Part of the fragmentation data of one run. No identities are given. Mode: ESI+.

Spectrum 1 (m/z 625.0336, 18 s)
abundant (> 40 %): 622.0289
less abundant (10–40 %): 540.0062; 623.0317
low abundance (≤ 10 %): 331.9543; 393.9710; 413.9775; 415.9740; 455.9872; 475.9949; 477.9899; 541.0066; 558.0161

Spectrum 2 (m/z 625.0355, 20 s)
abundant (> 40 %): 622.0287
less abundant (10–40 %): 540.0062; 623.0320
low abundance (≤ 10 %): 331.9543; 351.9592; 393.9713; 413.9772; 415.9735; 455.9870; 475.9930; 477.9901; 541.0091; 558.0156

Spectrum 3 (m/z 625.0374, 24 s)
abundant (> 40 %): 622.0286
less abundant (10–40 %): 540.0060; 623.0312
low abundance (≤ 10 %): 331.9536; 351.9608; 393.9716; 413.9770; 415.9717; 455.9883; 475.9930; 477.9894; 541.0089; 558.0164

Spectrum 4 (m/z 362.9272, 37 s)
abundant (> 40 %): 90.9766; 169.9860; 214.0067
less abundant (10–40 %): 140.0684; 158.9652; 160.0342; 164.9211; 199.9926; 200.0402; 219.0818; 226.9527
low abundance (≤ 10 %): 104.9914; 120.0028; 134.0180; 150.0140; 177.0240; 191.0409; 229.9791

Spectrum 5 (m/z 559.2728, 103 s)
abundant (> 40 %): 302.1350
less abundant (10–40 %): 171.1134; 187.0717; 199.1071; 205.0836; 227.1026; 303.1351; 389.1641
low abundance (≤ 10 %): 143.1176; 157.0968; 167.0804; 185.0932; 187.1081; 215.1007; 284.1258; 296.1295; 314.1337; 371.1540

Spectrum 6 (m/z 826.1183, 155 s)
abundant (> 40 %): 622.0283
less abundant (10–40 %): 188.0709; 205.0977; 623.0318
low abundance (≤ 10 %): 146.0606; 189.0745; 206.0982; 540.0042; 624.0340

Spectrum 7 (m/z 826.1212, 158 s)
abundant (> 40 %): 622.0284
less abundant (10–40 %): 188.0710; 205.0974; 623.0324
low abundance (≤ 10 %): 146.0600; 189.0740; 206.1008; 540.0084; 624.0331

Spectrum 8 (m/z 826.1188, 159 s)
abundant (> 40 %): 622.0286
less abundant (10–40 %): 188.0707; 205.0976; 623.0328
low abundance (≤ 10 %): 146.0598; 189.0739; 206.0998; 540.0031; 624.0349

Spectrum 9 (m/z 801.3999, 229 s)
abundant (> 40 %): 200.1386; 217.1189; 228.1356; 357.1777
less abundant (10–40 %): 199.1076; 215.1399; 218.1232; 229.1339; 314.1331; 332.1448; 340.1515; 358.1791; 470.2624; 585.2861; 801.3983
low abundance (≤ 10 %): 341.1559; 481.2254; 586.2919

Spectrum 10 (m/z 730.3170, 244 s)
abundant (> 40 %): 159.1126; 230.1138
less abundant (10–40 %): 119.0812; 120.0820; 187.1080; 195.0765; 213.0871; 217.1332; 231.1170; 245.1286; 302.1353; 342.0780; 360.1562; 361.1551; 460.2230
low abundance (≤ 10 %): 441.1497; 659.3395; 699.2837

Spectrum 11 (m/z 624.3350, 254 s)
abundant (> 40 %): 622.0287
less abundant (10–40 %): 540.0061
low abundance (≤ 10 %): 86.0963; 331.9540; 351.9607; 393.9706; 413.9775; 415.9735; 455.9877; 475.9936; 477.9901; 541.0074; 558.0165

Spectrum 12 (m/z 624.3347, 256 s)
abundant (> 40 %): 622.0286
less abundant (10–40 %): 540.0059
low abundance (≤ 10 %): 331.9532; 393.9702; 413.9777; 415.9733; 455.9879; 475.9933; 477.9891; 541.0073; 558.0170

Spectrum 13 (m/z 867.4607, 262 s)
abundant (> 40 %): 437.2033
less abundant (10–40 %): 199.1083; 227.1761; 239.1033; 284.1978; 403.2710; 438.2064; 867.4609
low abundance (≤ 10 %): 171.1133; 181.0981; 199.1809; 340.1508; 344.1613; 362.1716; 419.1936; 431.2661; 584.2725; 792.4302

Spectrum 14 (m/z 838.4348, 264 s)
abundant (> 40 %): 233.1292; 261.1241; 374.2082; 489.2352; 654.3130; 655.3163
less abundant (10–40 %): 262.1282; 282.1820; 417.2507; 445.2456; 490.2384; 558.3287; 656.3205; 838.4346
low abundance (≤ 10 %): 229.1182; 234.1321; 375.2117; 394.1964

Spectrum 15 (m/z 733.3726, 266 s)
abundant (> 40 %): 263.1392
less abundant (10–40 %): 187.1447; 215.1387; 264.1427; 350.1711
low abundance (≤ 10 %): 86.0970; 157.0979; 166.0865; 185.0918; 201.1254; 217.1322; 297.1568; 328.2227; 351.1728; 383.2303; 397.2431; 415.2551; 496.3120

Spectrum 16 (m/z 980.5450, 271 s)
abundant (> 40 %): 437.2034
less abundant (10–40 %): 199.1083; 318.1816; 431.2655; 438.2064; 516.3542; 544.3484; 980.5435
low abundance (≤ 10 %): 171.1133; 199.1810; 227.1760; 239.1030; 329.2238; 397.2815; 403.2711; 517.3574; 545.3508; 584.2722

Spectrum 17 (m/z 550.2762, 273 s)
abundant (> 40 %): 120.0799; 133.0612; 233.1296; 489.2330
less abundant (10–40 %): 86.0961; 121.0851; 136.0738; 185.1294; 234.1306; 261.1212; 295.1474; 374.2092; 379.2474
low abundance (≤ 10 %): 235.1070; 262.1288; 263.1070; 280.1321; 375.2115

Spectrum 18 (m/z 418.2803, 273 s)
abundant (> 40 %): 418.2786
less abundant (10–40 %): 144.1041; 236.1515
low abundance (≤ 10 %): 86.0969; 95.0855; 137.1321

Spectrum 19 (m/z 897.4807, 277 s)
abundant (> 40 %): 187.1432; 215.1392; 217.1335; 237.0903; 245.1290; 332.1609; 358.2111; 397.2445; 594.2940
less abundant (10–40 %): 86.0966; 150.0574; 201.1235; 263.1411; 328.2243; 415.2520; 445.2455; 496.3125; 595.2976

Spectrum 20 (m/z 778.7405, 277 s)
abundant (> 40 %): 187.1441; 302.1350
less abundant (10–40 %): 86.0965; 185.0916; 187.0728; 199.1097; 201.1232; 215.1395; 217.1336; 227.1026; 245.1302; 303.1393; 314.1360; 389.1665; 496.3102
low abundance (≤ 10 %): 328.2228; 358.2127; 445.2463

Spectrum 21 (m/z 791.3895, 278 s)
abundant (> 40 %): 187.1439; 215.1394
less abundant (10–40 %): 86.0967; 188.1487; 201.1259; 302.1346; 328.2256
low abundance (≤ 10 %): 120.0800; 143.1176; 159.1136; 187.1071; 199.1816; 216.1419; 282.1801; 383.2264; 397.2455; 415.2542; 496.3134

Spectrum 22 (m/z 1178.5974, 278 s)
abundant (> 40 %): 302.1351
less abundant (10–40 %): 187.1425; 215.1414; 303.1384; 389.1655; 397.2448; 496.3123; 1178.5942
low abundance (≤ 10 %): 187.0730; 227.1032; 328.2218; 383.2343; 390.1740; 460.1981; 482.1828; 514.3260; 810.4633; 824.4429

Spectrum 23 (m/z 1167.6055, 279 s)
abundant (> 40 %): 302.1353
less abundant (10–40 %): 227.1015; 303.1396; 389.1677
low abundance (≤ 10 %): 187.0743; 199.1072; 215.1368; 219.0798; 314.1370; 328.2208; 390.1682; 460.2071; 496.3103; 559.2730; 777.3380; 833.4259; 1112.6343; 1134.5531

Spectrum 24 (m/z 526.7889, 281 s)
abundant (> 40 %): 510.3438
less abundant (10–40 %): 511.3467
low abundance (≤ 10 %): 84.0816; 86.0965; 100.1138; 105.0693; 120.0802; 130.0854; 144.1003; 166.0835; 215.1398; 231.1154; 236.1483; 237.1586; 247.2077; 275.2031; 333.0566; 512.3294

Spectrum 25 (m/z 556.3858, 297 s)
abundant (> 40 %): 538.3740; 556.3846
less abundant (10–40 %): 303.2319; 539.3768; 554.2449
low abundance (≤ 10 %): 84.0824; 136.0735; 144.1004; 148.0038; 236.1486; 275.2386; 355.2383; 411.3026; 473.3235; 475.3374; 536.3646; 537.3549; 540.3818

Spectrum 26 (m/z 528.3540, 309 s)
abundant (> 40 %): 510.3426
less abundant (10–40 %): 275.2007; 397.3105; 415.3196; 511.3459
low abundance (≤ 10 %): 145.1026; 159.1192; 169.1032; 171.1171; 173.1341; 225.1648; 236.1483; 247.2057; 251.1800; 315.2309; 379.3029; 407.2787; 512.3475

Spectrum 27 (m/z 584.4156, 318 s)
abundant (> 40 %): 566.4061; 584.4156
less abundant (10–40 %): 297.1237; 567.4089
low abundance (≤ 10 %): 86.0960; 148.0774; 194.0812; 236.1502; 298.1314; 299.1400; 303.2723; 331.2632; 455.9901; 524.2369; 558.0142; 565.2746; 568.4135; 569.4155

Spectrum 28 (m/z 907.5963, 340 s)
abundant (> 40 %): 417.3369
less abundant (10–40 %): 399.3265; 418.3402; 435.3470; 497.2931; 515.3035
low abundance (≤ 10 %): 357.2796; 381.3163; 382.3202; 400.3297; 419.3430; 436.3503; 437.3540; 498.2964; 499.2963; 516.3076; 517.3051

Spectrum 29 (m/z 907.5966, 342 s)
abundant (> 40 %): 417.3369
less abundant (10–40 %): 399.3263; 418.3401; 435.3473; 497.2928; 515.3034
low abundance (≤ 10 %): 357.2809; 381.3157; 382.3189; 400.3294; 419.3431; 436.3504; 479.2851; 498.2962; 499.2947; 516.3073; 517.3065

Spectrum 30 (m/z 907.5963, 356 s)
abundant (> 40 %): 401.3419
less abundant (10–40 %): 402.3455; 481.2984
low abundance (≤ 10 %): 203.1791; 243.2113; 355.2637; 373.2729; 383.3315; 391.2853; 399.3278; 403.3484; 482.3015; 483.2986; 499.3087

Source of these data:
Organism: Kyphosus
MS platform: maXis
Gut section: midgut 2
Method: polar C18, ESI positive, DDA, maXis HD
Extract: 50% MeOH/H2O
Material: gut digesta
Title: Fishgut Samples from Kona June 2019
MassIVE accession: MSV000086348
